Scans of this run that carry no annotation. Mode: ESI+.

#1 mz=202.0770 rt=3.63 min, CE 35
strong (>30%): 202.077
medium (5-30%): 184.169
weak (<5%): 64.015

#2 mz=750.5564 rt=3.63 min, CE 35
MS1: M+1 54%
strong (>30%): 495.265 88.112 663.452 551.327 607.390
medium (5-30%): 439.203 383.140 327.077 249.916 282.313

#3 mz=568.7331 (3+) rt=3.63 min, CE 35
strong (>30%): 147.358 173.458 551.449 177.111 147.350 147.342 147.376 1248.952 458.625 1119.464

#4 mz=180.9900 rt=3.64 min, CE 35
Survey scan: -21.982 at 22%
strong (>30%): 116.992 59.014 90.955 104.851 102.992 79.043

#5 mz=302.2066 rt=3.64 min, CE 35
strong (>30%): 88.112 173.464 173.455 128.070
medium (5-30%): 69.330 76.380 232.480 110.778 101.338 187.306

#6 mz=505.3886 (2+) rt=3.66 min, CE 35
strong (>30%): 173.462 133.085
medium (5-30%): 177.112 221.138 362.223 435.567 557.830 632.387 243.150 192.953

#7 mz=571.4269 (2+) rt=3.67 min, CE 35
strong (>30%): 173.463 133.085 177.111
medium (5-30%): 173.454 944.575 221.137 431.655 414.860 281.265 315.432

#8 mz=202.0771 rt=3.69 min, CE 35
strong (>30%): 202.077
medium (5-30%): 143.072
weak (<5%): 156.080 132.969 101.054

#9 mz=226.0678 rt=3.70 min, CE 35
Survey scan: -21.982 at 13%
strong (>30%): 226.068 70.065 63.970 112.061 148.164 207.953 106.913

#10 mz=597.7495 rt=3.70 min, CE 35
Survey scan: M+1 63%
strong (>30%): 89.059 133.085 391.905 227.001 379.821 273.112 293.223 101.951

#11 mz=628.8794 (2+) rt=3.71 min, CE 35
strong (>30%): 363.789 476.837 494.846 381.800 173.463
medium (5-30%): 485.820 490.864 336.802 318.791 133.085

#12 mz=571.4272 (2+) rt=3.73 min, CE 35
strong (>30%): 133.085 173.456 177.111 173.466
medium (5-30%): 221.137 756.761 834.345 324.276 1064.538 1011.615

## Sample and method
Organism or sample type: Homo sapiens
Mass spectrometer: Obitrap ID-X Tribrid
This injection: decomposition stage: Skeletonised; time: 872 days post-mortem; material: tibial bone; clinical group: deceased body donor; method: HILIC, positive ESI, metabolomics
Dataset: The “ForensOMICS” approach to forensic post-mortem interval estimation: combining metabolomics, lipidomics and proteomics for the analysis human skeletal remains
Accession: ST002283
